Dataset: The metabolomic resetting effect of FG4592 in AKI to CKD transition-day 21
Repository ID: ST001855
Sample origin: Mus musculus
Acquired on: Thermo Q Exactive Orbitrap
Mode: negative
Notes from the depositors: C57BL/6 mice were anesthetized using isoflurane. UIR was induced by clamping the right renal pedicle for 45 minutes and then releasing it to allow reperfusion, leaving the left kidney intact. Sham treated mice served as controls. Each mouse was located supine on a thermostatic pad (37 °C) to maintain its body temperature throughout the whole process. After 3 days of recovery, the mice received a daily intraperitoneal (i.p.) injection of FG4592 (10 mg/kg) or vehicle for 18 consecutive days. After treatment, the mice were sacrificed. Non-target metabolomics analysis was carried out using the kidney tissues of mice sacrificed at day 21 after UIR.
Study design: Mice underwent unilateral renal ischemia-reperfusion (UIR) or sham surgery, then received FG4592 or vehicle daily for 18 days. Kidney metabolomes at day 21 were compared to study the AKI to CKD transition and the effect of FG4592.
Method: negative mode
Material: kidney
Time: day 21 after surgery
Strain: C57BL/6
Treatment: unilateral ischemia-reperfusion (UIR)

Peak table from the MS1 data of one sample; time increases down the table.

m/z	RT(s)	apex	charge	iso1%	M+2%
116.070	428	4.9e5	-	-	-
313.100	428	4.8e5	1	10	34
340.119	428	3.7e5	1	14	4
277.123	428	2.9e5	1	15	-
303.139	428	3.9e4	-	-	-
361.085	429	6.1e4	-	-	-
293.078	429	1.2e5	-	-	-
273.891	429	9.0e4	-	-	-
261.125	429	3.7e4	-	-	-
305.147	429	3.6e4	-	-	-
215.001	430	6.0e5	1	9	4
116.070	430	5.2e5	-	-	-
235.953	431	5.6e4	-	-	-
146.937	431	3.2e4	-	-	-
112.984	431	5.7e5	-	-	-
134.893	431	8.1e5	-	-	-
219.123	431	9.1e4	-	-	-
326.088	431	7.8e4	1	21	-
215.082	431	4.9e4	-	-	-
189.112	432	6.1e4	-	-	-
247.963	432	3.1e4	-	-	-
116.927	433	6.2e5	-	-	-
116.070	433	5.2e5	-	-	-
158.977	433	4.9e5	-	-	-
181.991	433	4.6e4	-	-	-
332.162	434	2.4e5	1	19	-
227.082	434	6.5e4	-	-	-
112.984	435	5.1e5	1	4	-
280.123	435	1.0e5	-	-	-
430.209	435	9.4e4	1	20	-
366.976	435	2.9e4	-	-	-
206.082	435	5.2e5	1	14	-
144.065	435	2.2e5	1	8	-
156.029	435	3.5e4	-	-	-
435.142	435	3.2e4	-	-	-
143.914	436	3.7e5	-	-	-
242.140	436	6.4e4	-	-	-
116.927	436	6.0e5	-	-	-
184.097	436	1.3e5	1	13	-
134.060	438	9.4e4	-	-	-
222.080	438	7.4e4	-	-	-
245.012	438	5.4e4	-	-	-
190.050	438	4.4e4	-	-	-
134.046	439	4.3e5	-	-	-
263.067	440	5.6e4	-	-	-
293.078	440	4.6e4	-	-	-
153.018	441	4.0e5	1	8	-
196.097	441	3.4e4	-	-	-
210.077	442	6.9e4	-	-	-
273.128	442	1.8e5	1	15	-
289.166	442	2.9e4	-	-	-
130.050	443	2.2e5	1	8	-
381.096	443	4.2e4	-	-	-
408.115	443	4.0e4	-	-	-
158.977	443	4.7e5	-	-	-
117.018	443	3.2e5	1	4	-
391.125	443	8.3e4	-	-	-
227.082	443	6.3e4	-	-	-
280.974	443	4.4e4	-	-	-
332.059	444	6.2e5	1	12	34
116.070	444	5.6e5	-	-	-
359.078	444	2.4e5	1	14	-
296.083	444	1.9e5	1	12	-
379.005	444	1.0e5	1	21	-
422.995	444	6.7e4	-	-	-
416.193	444	4.6e4	-	-	-
601.159	444	3.3e4	-	-	-
134.046	444	7.9e5	-	-	-
396.008	444	3.5e4	-	-	-
291.182	445	5.0e4	-	-	-
244.997	445	3.9e4	-	-	-
261.044	445	1.2e5	1	15	-
263.023	445	5.3e4	-	-	-
112.984	446	5.8e5	-	-	-
186.113	446	1.3e5	-	-	-
213.963	447	1.0e5	-	-	-
177.902	447	5.9e4	-	-	-
243.077	448	2.2e5	1	15	-
116.070	448	5.4e5	-	-	-
266.140	448	4.6e4	-	-	-
157.930	448	3.8e4	-	-	-
373.187	448	3.2e4	-	-	-
269.927	449	6.9e5	-	-	-
133.024	449	5.6e5	-	-	-
87.018	449	5.0e5	-	-	-
271.924	449	2.1e5	-	-	-
246.902	449	2.0e5	-	-	-
254.934	449	1.1e5	-	-	-
82.953	449	8.0e4	-	-	-
290.893	449	5.9e4	-	-	-
446.083	449	3.9e4	-	-	-
267.930	451	6.9e5	-	-	-
112.984	451	5.4e5	-	-	-
199.996	451	4.4e5	2	15	-
250.940	451	3.2e5	-	-	-
252.937	451	3.2e5	-	-	-
410.009	451	2.6e5	-	-	-
412.006	451	2.1e5	-	-	-
185.962	451	1.0e5	-	-	-
272.054	451	8.1e4	-	-	-
